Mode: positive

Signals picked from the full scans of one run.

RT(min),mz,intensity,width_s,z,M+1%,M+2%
8.79,289.857,6.2e0,6,-,-,-
8.81,112.958,1.5e1,30,-,-,-
8.81,147.932,1.4e1,8,-,-,-
8.82,184.928,1.8e1,9,-,-,-
8.82,181.929,1.5e1,21,-,-,-
8.82,245.881,1.2e1,9,-,-,-
8.82,153.128,7.1e0,9,-,-,-
8.82,109.516,4.6e0,9,-,-,-
8.84,155.967,9.1e0,13,-,-,-
8.84,252.859,9.1e0,13,-,-,-
8.84,102.970,4.1e0,9,-,-,-
8.86,101.070,7.0e0,9,-,-,-
8.88,126.970,1.5e1,17,-,-,-
8.88,156.995,1.4e1,11,-,-,-
8.88,147.955,9.9e0,8,-,-,-
8.89,554.243,1.4e1,9,-,-,-
8.89,241.877,1.2e1,15,-,-,-
8.89,111.967,1.0e1,12,-,-,-
8.89,244.891,8.1e0,5,-,-,-
8.91,118.963,1.0e1,22,-,-,-
8.93,245.885,1.3e1,6,-,-,-
8.93,183.925,9.1e0,7,-,-,-
8.93,297.863,5.1e0,7,-,-,-
8.93,336.837,4.1e0,6,-,-,-
8.94,189.925,1.0e1,10,-,-,-
8.96,119.959,1.5e1,56,-,-,-
8.96,204.977,9.5e0,7,-,-,-
8.96,155.973,7.1e0,11,-,-,-
8.96,176.970,6.5e0,10,-,-,-
8.96,109.512,3.0e0,10,-,-,-
8.98,114.966,1.9e1,14,-,-,-
8.98,185.987,1.3e1,6,-,-,-
8.99,185.925,2.0e1,22,-,-,-
8.99,172.975,1.7e1,7,-,-,-
8.99,239.004,9.9e0,6,-,-,-
8.99,293.033,9.1e0,5,-,-,-
8.99,163.075,9.1e0,6,-,-,-
8.99,284.908,7.1e0,11,-,-,-
9.01,554.249,1.7e1,10,-,-,-
9.01,195.995,8.1e0,6,-,-,-
9.03,102.096,1.5e1,9,-,-,-
9.03,297.088,1.3e1,14,-,-,-
9.03,110.978,1.2e1,19,-,-,-
9.03,259.858,8.1e0,7,-,-,-
9.03,128.027,6.1e0,9,-,-,-
9.03,306.903,5.1e0,8,-,-,-
9.05,268.122,1.5e1,7,-,-,-
9.06,313.911,1.0e1,8,-,-,-
9.08,515.062,1.6e1,19,-,-,-
9.10,370.179,1.1e1,7,-,-,-
9.11,416.130,1.8e1,8,-,-,-
9.11,128.951,1.7e1,8,-,-,-
9.11,512.065,1.2e1,8,-,-,-
9.11,826.255,6.1e0,8,-,-,-
9.13,295.079,1.8e1,5,-,-,-
9.13,513.059,1.7e1,7,-,-,-
9.13,194.996,1.3e1,10,-,-,-
9.13,101.072,1.3e1,9,-,-,-
9.13,127.038,9.3e0,7,-,-,-
9.13,189.927,9.1e0,11,-,-,-
9.13,149.026,9.1e0,13,-,-,-
9.13,481.077,9.1e0,5,-,-,-
9.13,831.291,7.1e0,11,-,-,-
9.13,593.019,6.1e0,12,-,-,-
9.15,490.252,1.5e1,6,-,-,-
9.15,591.018,1.5e1,7,-,-,-
9.15,321.043,1.5e1,6,-,-,-
9.15,116.968,1.3e1,8,-,-,-
9.16,185.930,1.4e1,9,-,-,-
9.16,509.062,1.1e1,16,-,-,-
9.18,184.926,1.5e1,7,-,-,-
9.18,235.013,1.0e1,14,-,-,-
9.18,252.864,8.1e0,8,-,-,-
9.20,177.056,5.1e0,7,-,-,-
9.22,293.882,8.1e0,12,-,-,-
9.23,100.955,1.5e1,12,-,-,-
9.23,109.514,5.1e0,8,-,-,-
9.25,108.964,1.5e1,12,-,-,-
9.25,181.923,1.3e1,9,-,-,-
9.27,172.169,5.1e0,7,-,-,-
9.28,189.932,1.2e1,14,-,-,-
9.28,144.960,4.1e0,11,-,-,-
9.30,130.965,1.2e1,18,-,-,-
9.30,183.926,1.2e1,10,-,-,-
9.30,101.076,1.2e1,11,-,-,-
9.32,121.961,7.1e0,11,-,-,-
9.32,242.280,6.1e0,14,-,-,-
9.33,109.973,1.6e1,9,-,-,-
9.33,245.881,1.6e1,5,-,-,-
9.33,128.954,1.5e1,15,-,-,-
9.33,118.961,9.1e0,11,-,-,-
9.33,160.953,5.1e0,8,-,-,-
9.35,291.892,1.1e1,12,-,-,-
9.35,105.066,6.1e0,9,-,-,-
9.37,147.941,1.5e1,9,-,-,-
9.37,178.993,1.4e1,12,-,-,-
9.37,171.157,6.1e0,9,-,-,-
9.39,161.973,7.1e0,5,-,-,-
9.39,100.195,4.1e0,7,-,-,-
9.40,297.083,1.1e1,8,-,-,-
9.42,252.859,1.2e1,12,-,-,-
9.42,267.897,1.1e1,7,-,-,-
9.42,156.961,5.1e0,9,-,-,-
9.44,288.294,1.1e1,9,-,-,-
9.44,302.855,7.1e0,10,-,-,-
9.45,112.957,1.3e1,11,-,-,-
9.45,159.968,8.1e0,17,-,-,-
9.47,112.961,1.3e1,16,-,-,-
9.47,100.226,4.1e0,8,-,-,-
9.49,101.041,4.8e0,7,-,-,-
9.51,108.962,1.8e1,19,-,-,-
9.51,124.958,8.1e0,14,-,-,-
9.52,108.516,1.5e1,8,-,-,-
9.54,298.865,8.1e0,5,-,-,-
9.54,179.073,7.1e0,12,-,-,-
9.54,102.962,5.1e0,10,-,-,-
9.54,172.987,3.0e0,8,-,-,-
9.57,184.925,2.0e1,21,-,-,-
9.57,119.962,1.2e1,15,-,-,-
9.57,189.926,1.0e1,9,-,-,-
9.57,110.975,9.1e0,4,-,-,-
9.59,241.885,1.4e1,10,-,-,-
9.59,185.987,1.2e1,5,-,-,-
9.59,149.024,6.1e0,7,-,-,-
9.59,133.929,6.1e0,9,-,-,-
9.59,188.974,5.1e0,13,-,-,-
9.59,228.201,4.1e0,7,-,-,-
9.61,124.965,1.4e1,6,-,-,-
9.61,171.147,6.1e0,6,-,-,-
9.62,245.884,1.5e1,9,-,-,-
9.64,211.432,7.1e0,26,-,-,-
9.66,178.989,1.8e1,19,-,-,-
9.66,111.519,1.1e1,5,-,-,-
9.66,149.937,1.1e1,16,-,-,-
9.66,161.969,7.9e0,12,-,-,-
9.68,116.968,1.5e1,9,-,-,-
9.68,350.259,5.1e0,6,-,-,-
9.69,391.292,1.4e1,5,-,-,-
9.71,286.852,4.1e0,6,-,-,-
9.78,128.951,1.5e1,15,-,-,-
9.78,119.960,1.4e1,6,-,-,-
9.78,209.191,1.1e1,10,-,-,-
9.78,124.960,1.0e1,9,-,-,-
9.78,297.086,1.0e1,7,-,-,-
9.78,252.859,8.1e0,11,-,-,-
9.79,130.969,7.1e0,9,-,-,-
9.79,102.009,5.1e0,16,-,-,-
9.79,128.026,4.7e0,7,-,-,-
9.79,834.534,3.0e0,10,-,-,-
9.81,267.898,1.2e1,10,-,-,-
9.83,293.888,1.4e1,9,-,-,-
9.83,153.959,1.3e1,55,-,-,-
9.86,291.899,1.1e1,10,-,-,-
9.86,174.962,8.1e0,5,-,-,-
9.86,281.040,5.1e0,10,-,-,-
9.88,158.004,1.5e1,5,-,-,-
9.88,110.978,1.1e1,12,-,-,-
9.90,113.016,8.1e0,9,-,-,-
9.91,146.960,6.1e0,11,-,-,-
9.93,108.964,1.3e1,13,-,-,-
9.95,181.926,1.5e1,9,-,-,-
9.95,112.961,1.5e1,8,-,-,-
9.95,128.955,1.0e1,10,-,-,-
9.96,119.957,1.1e1,15,-,-,-
9.96,159.970,1.0e1,8,-,-,-
9.96,128.031,1.0e1,7,-,-,-
9.98,313.900,8.1e0,8,-,-,-
10.00,184.931,1.3e1,6,-,-,-
10.00,149.025,5.1e0,11,-,-,-
10.00,133.929,4.1e0,13,-,-,-
10.02,185.930,1.4e1,6,-,-,-
10.02,108.910,4.1e0,11,-,-,-
10.03,178.991,1.5e1,13,-,-,-
10.03,130.964,1.3e1,5,-,-,-
10.03,106.911,4.1e0,5,-,-,-
10.05,108.961,1.5e1,8,-,-,-
10.07,142.995,1.7e1,16,-,-,-
10.07,116.973,1.6e1,12,-,-,-
10.07,287.852,5.1e0,10,-,-,-
10.08,102.011,6.1e0,8,-,-,-
10.08,100.133,5.1e0,6,-,-,-
10.10,119.963,1.3e1,6,-,-,-
10.10,183.928,9.4e0,16,-,-,-
10.10,102.095,6.1e0,6,-,-,-
10.10,321.254,4.1e0,12,-,-,-
10.12,297.089,1.2e1,9,-,-,-
10.12,136.122,1.2e1,9,-,-,-
10.13,204.020,7.1e0,5,-,-,-
10.13,298.858,5.1e0,5,-,-,-
10.15,149.131,1.6e1,7,-,-,-
10.17,107.085,1.3e1,17,-,-,-
10.19,256.916,8.3e0,9,-,-,-
10.20,109.101,1.3e1,7,-,-,-
10.20,158.003,1.3e1,11,-,-,-
10.20,313.902,1.3e1,8,-,-,-
10.22,119.958,1.7e1,6,-,-,-
10.22,298.249,1.5e1,12,-,-,-
10.22,149.019,7.1e0,9,-,-,-
10.22,188.981,4.1e0,9,-,-,-
10.24,241.888,1.8e1,6,-,-,-
10.24,101.073,1.8e1,8,-,-,-
10.24,149.137,1.6e1,6,-,-,-
10.24,102.131,5.1e0,8,-,-,-
10.25,178.993,1.8e1,18,-,-,-
10.25,252.861,7.1e0,11,-,-,-
10.27,111.521,1.7e1,8,-,-,-
10.27,112.516,6.1e0,7,-,-,-
10.29,112.960,1.4e1,7,-,-,-
10.30,116.966,9.2e0,7,-,-,-
10.32,102.092,5.1e0,9,-,-,-
10.34,377.309,1.7e1,8,-,-,-
10.34,112.958,1.3e1,14,-,-,-
10.34,121.105,7.6e0,17,-,-,-
10.34,110.956,6.1e0,6,-,-,-
10.36,297.094,1.5e1,12,-,-,-
10.36,149.132,7.8e0,9,-,-,-
10.37,130.973,9.1e0,12,-,-,-
10.37,156.993,9.1e0,6,-,-,-
10.39,128.950,8.3e0,9,-,-,-
10.39,183.962,7.1e0,11,-,-,-
10.39,236.943,6.1e0,7,-,-,-
10.41,135.973,1.7e1,15,-,-,-
10.41,267.900,1.4e1,10,-,-,-
10.41,124.960,1.1e1,10,-,-,-
10.41,293.881,8.6e0,9,-,-,-
10.41,155.969,7.1e0,16,-,-,-
10.46,391.294,1.5e1,6,-,-,-
10.46,144.966,8.1e0,9,-,-,-
10.46,163.966,4.3e0,13,-,-,-
10.47,108.965,1.3e1,11,-,-,-
10.47,185.987,7.1e0,9,-,-,-
10.49,185.925,1.9e1,22,-,-,-
10.49,119.960,1.3e1,24,-,-,-
10.49,111.522,1.2e1,7,-,-,-
10.49,281.056,1.0e1,12,-,-,-
10.49,293.214,7.1e0,9,-,-,-
10.51,135.966,1.8e1,7,-,-,-
10.53,114.961,1.9e1,32,-,-,-
10.53,108.516,1.6e1,15,-,-,-
10.53,153.963,1.5e1,13,-,-,-
10.53,368.302,9.1e0,5,-,-,-
10.53,144.988,7.1e0,9,-,-,-
10.54,184.923,1.7e1,9,-,-,-
10.54,158.007,8.8e0,12,-,-,-
10.56,126.970,1.1e1,6,-,-,-
10.58,156.992,1.3e1,8,-,-,-
10.58,113.018,1.1e1,7,-,-,-
10.59,130.968,7.1e0,6,-,-,-
10.61,154.966,1.9e1,13,-,-,-
10.61,100.958,1.7e1,9,-,-,-
10.61,302.855,6.1e0,9,-,-,-
10.61,127.967,4.1e0,7,-,-,-
10.63,178.992,1.2e1,7,-,-,-
10.63,183.926,1.0e1,9,-,-,-
10.63,101.098,7.2e0,11,-,-,-
10.66,149.027,8.1e0,12,-,-,-
10.66,256.903,5.4e0,10,-,-,-
10.68,124.959,1.1e1,10,-,-,-
10.68,281.048,1.0e1,9,-,-,-
10.68,223.065,9.1e0,8,-,-,-
10.70,108.962,1.2e1,20,-,-,-
10.71,245.884,1.5e1,8,-,-,-
10.71,181.924,1.3e1,4,-,-,-
10.71,128.954,1.0e1,14,-,-,-
10.73,141.989,1.3e1,8,-,-,-
10.73,185.992,9.1e0,8,-,-,-
10.73,100.310,5.0e0,6,-,-,-
10.75,252.859,1.2e1,9,-,-,-
10.76,297.090,1.6e1,14,-,-,-
10.76,281.248,7.1e0,8,-,-,-
10.78,179.071,9.1e0,16,-,-,-
10.80,223.070,7.7e0,5,-,-,-
10.80,300.869,6.1e0,7,-,-,-
10.81,124.954,9.1e0,12,-,-,-
10.85,181.925,1.5e1,6,-,-,-
10.85,158.001,1.3e1,13,-,-,-
10.85,102.508,1.2e1,18,-,-,-
10.85,284.913,6.1e0,7,-,-,-
10.85,155.976,6.1e0,5,-,-,-
10.85,201.979,5.1e0,9,-,-,-
10.88,147.956,1.1e1,8,-,-,-
10.88,185.991,9.1e0,9,-,-,-
10.88,301.856,8.1e0,10,-,-,-
10.88,103.964,8.1e0,7,-,-,-
10.88,114.073,3.0e0,6,-,-,-
10.90,112.958,1.1e1,10,-,-,-
10.90,183.964,9.1e0,6,-,-,-
10.90,343.233,5.7e0,6,-,-,-
10.90,302.852,4.1e0,7,-,-,-
10.90,101.115,3.0e0,8,-,-,-
10.92,102.506,1.4e1,8,-,-,-
10.92,102.969,5.3e0,13,-,-,-
10.93,108.516,1.0e1,5,-,-,-
10.93,114.953,9.2e0,10,-,-,-
10.95,119.963,1.5e1,17,-,-,-
10.95,149.932,7.1e0,8,-,-,-
10.97,153.959,1.7e1,22,-,-,-
10.97,111.522,1.1e1,7,-,-,-
10.97,183.924,1.1e1,12,-,-,-
10.97,159.973,5.1e0,9,-,-,-
10.98,242.888,4.1e0,6,-,-,-
11.00,126.964,6.1e0,9,-,-,-
11.02,181.927,1.6e1,8,-,-,-
11.02,184.924,1.3e1,4,-,-,-
11.04,185.924,1.6e1,25,-,-,-
11.04,157.999,7.1e0,6,-,-,-
11.04,155.969,7.1e0,6,-,-,-
11.05,171.149,6.1e0,7,-,-,-
11.07,128.951,9.1e0,14,-,-,-
11.07,296.882,6.1e0,8,-,-,-
11.09,101.072,1.7e1,6,-,-,-
11.09,391.279,1.0e1,14,-,-,-
11.09,263.901,1.0e1,6,-,-,-
11.10,153.130,8.1e0,13,-,-,-
11.10,128.955,8.1e0,8,-,-,-
11.10,113.938,5.3e0,8,-,-,-
11.12,128.033,1.1e1,13,-,-,-
11.14,154.970,1.8e1,15,-,-,-
11.14,102.506,1.5e1,6,-,-,-
11.15,109.515,7.5e0,5,-,-,-
11.17,142.996,2.0e1,16,-,-,-
11.17,103.960,1.2e1,19,-,-,-
11.17,108.963,1.0e1,11,-,-,-
11.19,100.457,6.1e0,6,-,-,-
11.19,521.354,3.0e0,5,-,-,-
11.21,142.991,1.7e1,6,-,-,-
11.21,112.960,1.5e1,7,-,-,-
11.21,102.509,1.4e1,12,-,-,-
11.21,183.925,1.3e1,11,-,-,-
11.21,108.516,1.1e1,10,-,-,-
11.21,295.888,9.1e0,11,-,-,-
11.22,181.930,1.0e1,9,-,-,-
11.22,116.965,8.1e0,14,-,-,-
11.26,102.007,7.1e0,18,-,-,-
11.26,100.217,6.7e0,10,-,-,-
11.27,211.929,4.1e0,8,-,-,-
11.29,149.933,1.0e1,12,-,-,-
11.29,178.988,7.1e0,10,-,-,-
11.29,195.997,5.1e0,11,-,-,-
11.31,135.969,1.4e1,7,-,-,-
11.31,181.926,1.1e1,14,-,-,-
11.31,100.926,3.0e0,7,-,-,-
11.32,297.078,1.2e1,11,-,-,-
11.32,149.021,5.1e0,6,-,-,-
11.32,283.261,4.1e0,12,-,-,-
11.34,101.070,1.4e1,16,-,-,-
11.36,252.862,9.8e0,13,-,-,-
11.39,135.975,1.7e1,15,-,-,-
11.39,100.083,5.0e0,9,-,-,-
11.41,291.888,1.1e1,18,-,-,-
11.43,111.967,6.1e0,4,-,-,-
11.44,108.964,6.1e0,9,-,-,-
11.44,109.514,5.1e0,16,-,-,-
11.46,171.145,5.1e0,8,-,-,-
11.48,154.968,1.6e1,9,-,-,-
11.48,108.961,1.1e1,12,-,-,-
11.48,158.001,1.0e1,8,-,-,-
11.49,245.880,1.4e1,8,-,-,-
11.49,188.975,6.1e0,8,-,-,-
11.49,202.926,3.0e0,11,-,-,-
11.51,100.931,5.1e0,9,-,-,-
11.53,147.930,1.0e1,12,-,-,-
11.53,223.071,4.1e0,7,-,-,-
11.55,250.863,1.5e1,9,-,-,-
11.56,114.965,1.2e1,11,-,-,-
11.56,181.925,1.2e1,8,-,-,-
11.58,185.927,1.8e1,7,-,-,-
11.58,111.521,1.5e1,11,-,-,-
11.58,189.926,9.1e0,15,-,-,-
11.60,102.507,1.4e1,33,-,-,-
11.60,128.954,7.1e0,18,-,-,-
11.61,135.969,1.6e1,12,-,-,-
11.63,153.959,1.4e1,44,-,-,-
11.63,100.629,4.1e0,8,-,-,-
11.65,119.960,1.3e1,19,-,-,-
11.65,109.517,5.1e0,8,-,-,-
11.65,201.982,3.0e0,6,-,-,-
11.66,391.282,1.2e1,14,-,-,-
11.66,284.915,1.1e1,8,-,-,-
11.66,118.959,6.1e0,8,-,-,-
11.66,211.426,6.1e0,8,-,-,-
11.68,112.517,1.5e1,15,-,-,-
11.68,110.977,1.1e1,5,-,-,-
11.70,252.860,1.0e1,13,-,-,-
11.70,185.990,8.4e0,11,-,-,-
11.70,153.129,6.1e0,11,-,-,-
11.70,102.952,4.1e0,12,-,-,-
11.73,250.860,1.2e1,5,-,-,-
11.75,178.993,7.1e0,8,-,-,-
11.78,142.992,2.0e1,10,-,-,-
11.78,291.882,1.5e1,16,-,-,-
11.78,100.044,5.6e0,7,-,-,-
11.80,125.964,1.2e1,12,-,-,-
11.80,100.922,8.8e0,8,-,-,-
11.80,111.967,4.3e0,10,-,-,-
11.82,109.968,1.1e1,8,-,-,-
11.82,283.270,8.1e0,7,-,-,-
11.82,407.137,3.0e0,7,-,-,-
11.83,111.519,1.7e1,11,-,-,-
11.83,171.148,8.1e0,10,-,-,-
